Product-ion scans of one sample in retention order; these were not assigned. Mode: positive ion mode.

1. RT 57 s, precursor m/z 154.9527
155.120 : 7; 155.092 : 5; 155.086 : 4;
154.990 : 100; 154.968 : 7; 154.960 : 14;
154.073 : 4; 153.999 : 29; 153.960 : 12

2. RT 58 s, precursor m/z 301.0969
283.049 : 21; 268.979 : 26; 267.901 : 18;
263.864 : 30; 262.854 : 21; 258.883 : 49;
217.872 : 43; 217.861 : 100; 215.861 : 26;
172.867 : 20

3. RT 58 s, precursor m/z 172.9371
158.962 : 40; 158.001 : 100; 155.971 : 4;
155.963 : 3; 154.987 : 4; 154.967 : 7

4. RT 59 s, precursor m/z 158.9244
159.129 : 2; 159.117 : 3; 159.102 : 12;
159.079 : 4; 159.061 : 2; 158.959 : 33;
158.153 : 4; 158.095 : 100; 158.054 : 2;
158.002 : 86

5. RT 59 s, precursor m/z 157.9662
158.159 : 6; 158.127 : 1; 158.096 : 100;
158.058 : 1; 158.046 : 3; 158.001 : 98;
157.082 : 10; 157.068 : 1; 157.047 : 23

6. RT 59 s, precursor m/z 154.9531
152.067 : 100

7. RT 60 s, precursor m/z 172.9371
159.006 : 5; 158.959 : 30; 158.001 : 100;
155.972 : 4; 154.970 : 6; 154.963 : 11;
153.953 : 3

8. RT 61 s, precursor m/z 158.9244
152.831 : 100

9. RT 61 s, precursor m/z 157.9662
157.966 : 47; 155.900 : 100

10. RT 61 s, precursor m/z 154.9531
155.096 : 25; 155.088 : 19; 155.035 : 12;
154.993 : 100; 154.987 : 41; 154.970 : 21;
154.164 : 9; 154.082 : 8; 153.996 : 17;
153.968 : 16

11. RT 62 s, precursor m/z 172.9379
159.003 : 7; 158.960 : 41; 158.002 : 100;
156.964 : 5; 155.979 : 5; 155.971 : 7;
154.963 : 5

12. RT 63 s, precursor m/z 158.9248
151.144 : 100

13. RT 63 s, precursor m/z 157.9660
158.158 : 2; 158.096 : 60; 158.088 : 15;
158.063 : 2; 158.045 : 4; 158.002 : 100;
157.105 : 4; 157.082 : 5; 157.049 : 12;
157.041 : 11

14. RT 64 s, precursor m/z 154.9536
153.071 : 100

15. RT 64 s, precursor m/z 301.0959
263.868 : 48; 262.858 : 39; 258.893 : 24;
245.893 : 15; 236.848 : 17; 218.869 : 21;
217.862 : 100; 215.864 : 19; 174.885 : 18;
172.862 : 17

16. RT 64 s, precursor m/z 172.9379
159.007 : 3; 158.961 : 32; 158.002 : 100;
156.979 : 3; 154.989 : 5; 154.978 : 6;
154.968 : 11

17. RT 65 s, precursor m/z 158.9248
159.113 : 7; 159.096 : 3; 159.050 : 7;
158.999 : 1; 158.961 : 39; 158.157 : 3;
158.119 : 4; 158.096 : 64; 158.002 : 100

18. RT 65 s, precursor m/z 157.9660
157.965 : 64; 155.972 : 43; 155.112 : 100

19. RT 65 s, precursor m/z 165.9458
162.855 : 15; 155.987 : 10; 155.971 : 72;
154.981 : 7; 153.979 : 21; 152.020 : 10;
151.941 : 8; 151.032 : 100; 150.052 : 7;
149.989 : 7

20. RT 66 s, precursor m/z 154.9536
155.154 : 4; 155.091 : 5; 155.071 : 6;
155.001 : 31; 154.991 : 100; 154.962 : 9;
154.000 : 17; 153.955 : 9

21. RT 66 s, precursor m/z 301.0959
263.863 : 88; 263.845 : 29; 262.852 : 68;
258.891 : 51; 218.865 : 55; 217.864 : 100;
217.852 : 37; 215.868 : 32; 214.905 : 32;
173.871 : 29

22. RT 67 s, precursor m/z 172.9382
159.009 : 3; 158.960 : 68; 158.002 : 100;
156.977 : 6; 155.969 : 8; 154.969 : 5;
153.966 : 3

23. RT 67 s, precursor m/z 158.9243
159.156 : 2; 159.117 : 7; 159.104 : 6;
159.004 : 3; 158.995 : 1; 158.961 : 42;
158.157 : 5; 158.149 : 4; 158.095 : 97;
158.002 : 100

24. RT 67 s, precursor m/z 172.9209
158.961 : 53; 158.001 : 100; 156.973 : 5;
156.962 : 5; 155.975 : 8; 154.969 : 12;
153.957 : 3

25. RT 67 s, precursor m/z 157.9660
155.973 : 100; 153.187 : 91; 151.957 : 95

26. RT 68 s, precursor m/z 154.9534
155.094 : 16; 155.084 : 16; 155.074 : 7;
155.053 : 5; 154.994 : 100; 154.966 : 5;
154.117 : 5; 154.090 : 18; 154.077 : 10;
153.998 : 14

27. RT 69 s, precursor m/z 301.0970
282.058 : 18; 267.895 : 18; 266.993 : 19;
263.874 : 26; 263.858 : 40; 262.856 : 21;
258.895 : 42; 258.880 : 35; 218.868 : 22;
217.859 : 100

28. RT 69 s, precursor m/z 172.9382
158.961 : 73; 158.002 : 100; 156.968 : 7;
156.923 : 5; 155.974 : 6; 155.966 : 3;
154.983 : 4; 154.965 : 8; 154.959 : 3

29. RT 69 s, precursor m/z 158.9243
159.121 : 2; 159.107 : 7; 159.098 : 18;
159.043 : 2; 159.027 : 3; 159.002 : 2;
158.961 : 55; 158.097 : 81; 158.003 : 100;
157.953 : 2

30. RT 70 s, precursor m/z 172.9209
159.009 : 4; 158.963 : 36; 158.955 : 14;
158.002 : 100; 156.973 : 5; 156.923 : 3;
155.975 : 6; 154.982 : 4; 154.964 : 8

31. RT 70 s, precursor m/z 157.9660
158.161 : 4; 158.100 : 37; 158.093 : 81;
158.044 : 2; 158.001 : 100; 157.106 : 3;
157.091 : 5; 157.070 : 2; 157.049 : 18;
156.964 : 3

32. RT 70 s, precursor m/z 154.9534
155.155 : 9; 155.095 : 5; 155.071 : 4;
155.018 : 5; 154.991 : 100; 154.970 : 5;
154.007 : 22; 153.997 : 35; 153.984 : 9;
153.959 : 36

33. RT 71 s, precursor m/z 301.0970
263.866 : 36; 262.866 : 27; 262.854 : 18;
261.864 : 12; 258.891 : 22; 218.875 : 17;
218.860 : 14; 217.857 : 100; 215.863 : 17;
172.866 : 11

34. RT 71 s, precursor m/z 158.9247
159.116 : 13; 159.106 : 12; 159.098 : 3;
159.004 : 5; 158.967 : 15; 158.957 : 28;
158.152 : 7; 158.116 : 2; 158.096 : 100;
158.003 : 98

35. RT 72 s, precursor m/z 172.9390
159.005 : 3; 158.960 : 75; 158.003 : 100;
156.967 : 7; 156.924 : 7; 155.972 : 10;
154.990 : 5; 154.969 : 15

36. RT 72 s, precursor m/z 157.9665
155.122 : 100

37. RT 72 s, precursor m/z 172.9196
159.011 : 6; 158.961 : 72; 158.002 : 100;
156.980 : 6; 156.969 : 6; 155.976 : 4;
155.968 : 5; 154.967 : 9; 154.958 : 3

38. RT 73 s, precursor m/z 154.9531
149.990 : 100

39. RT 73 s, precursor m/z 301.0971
266.996 : 19; 263.872 : 100; 259.900 : 18;
258.897 : 20; 258.885 : 34; 222.864 : 22;
217.863 : 56; 217.851 : 30; 215.868 : 27;
182.964 : 19

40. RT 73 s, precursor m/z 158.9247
156.015 : 100

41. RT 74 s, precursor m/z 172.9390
159.003 : 3; 158.961 : 65; 158.001 : 100;
156.972 : 4; 156.963 : 4; 156.919 : 6;
155.977 : 7; 155.968 : 6; 154.966 : 15;
153.953 : 5

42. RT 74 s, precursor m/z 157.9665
156.086 : 100; 155.117 : 41

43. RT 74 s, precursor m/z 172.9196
158.960 : 58; 158.002 : 100; 156.970 : 6;
156.962 : 6; 156.926 : 3; 155.969 : 4;
154.964 : 6

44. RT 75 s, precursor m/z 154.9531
150.030 : 100

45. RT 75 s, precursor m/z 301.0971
282.051 : 35; 268.971 : 13; 267.907 : 13;
263.866 : 39; 262.858 : 14; 258.876 : 15;
218.872 : 13; 218.865 : 27; 217.861 : 100;
172.857 : 31

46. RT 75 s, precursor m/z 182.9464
179.822 : 29; 178.990 : 27; 168.990 : 25;
168.019 : 25; 167.021 : 68; 167.012 : 70;
166.959 : 100; 163.989 : 40; 163.082 : 25;
155.984 : 37

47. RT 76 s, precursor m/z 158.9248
159.167 : 2; 159.158 : 6; 159.095 : 1;
159.081 : 2; 159.008 : 1; 158.971 : 2;
158.962 : 11; 158.153 : 100; 158.095 : 14;
158.004 : 20

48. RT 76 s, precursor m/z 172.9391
159.007 : 5; 158.961 : 68; 158.002 : 100;
156.964 : 10; 155.974 : 8; 154.970 : 10;
154.963 : 3

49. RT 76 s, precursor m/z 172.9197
158.961 : 79; 158.002 : 100; 156.965 : 3;
155.973 : 7; 154.966 : 12

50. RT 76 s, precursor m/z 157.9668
158.153 : 100; 158.117 : 1; 158.096 : 18;
158.048 : 1; 158.002 : 30; 157.104 : 1;
157.085 : 1; 157.078 : 1; 157.045 : 11

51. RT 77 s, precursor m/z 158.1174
158.153 : 100; 158.131 : 1; 158.095 : 18;
158.002 : 25; 157.108 : 1; 157.048 : 12;
156.971 : 1

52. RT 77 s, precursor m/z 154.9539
155.159 : 4; 155.098 : 3; 155.079 : 3;
155.065 : 5; 155.040 : 3; 154.990 : 100;
154.075 : 5; 154.058 : 3; 153.998 : 23;
153.961 : 6

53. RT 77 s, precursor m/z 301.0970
263.870 : 52; 262.862 : 62; 262.082 : 15;
261.876 : 27; 260.865 : 21; 258.885 : 16;
256.891 : 23; 218.863 : 14; 217.859 : 100;
173.863 : 14

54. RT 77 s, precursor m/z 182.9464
178.993 : 58; 168.820 : 43; 168.050 : 58;
168.014 : 43; 167.013 : 80; 166.957 : 100;
165.929 : 66; 165.038 : 49; 159.973 : 39;
153.956 : 39

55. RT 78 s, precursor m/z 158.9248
155.126 : 100

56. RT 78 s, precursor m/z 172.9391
159.006 : 3; 158.961 : 96; 158.002 : 100;
156.963 : 4; 155.973 : 3; 154.984 : 5;
154.965 : 10

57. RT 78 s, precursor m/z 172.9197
159.007 : 5; 158.962 : 63; 158.003 : 100;
156.983 : 4; 156.966 : 5; 156.919 : 5;
155.973 : 5; 154.966 : 15

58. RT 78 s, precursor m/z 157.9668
158.154 : 78; 158.097 : 75; 158.055 : 5;
158.001 : 100; 157.123 : 1; 157.101 : 6;
157.085 : 1; 157.049 : 40; 157.038 : 9;
156.969 : 4

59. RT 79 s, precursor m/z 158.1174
150.068 : 100

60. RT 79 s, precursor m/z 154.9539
155.085 : 52; 155.075 : 14; 154.998 : 65;
154.988 : 100; 154.974 : 51; 154.958 : 15;
154.119 : 14; 154.047 : 13; 154.001 : 52;
153.957 : 32

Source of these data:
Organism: Zostera marina
Run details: material: leaf; extract: leaf surface, C18 solid-phase adsorption, methanol elution; method: UPLC-QTOF DDA MS/MS, 1 uL injection
Data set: Zostera 171106 CDWpeak 150-1200mz
MassIVE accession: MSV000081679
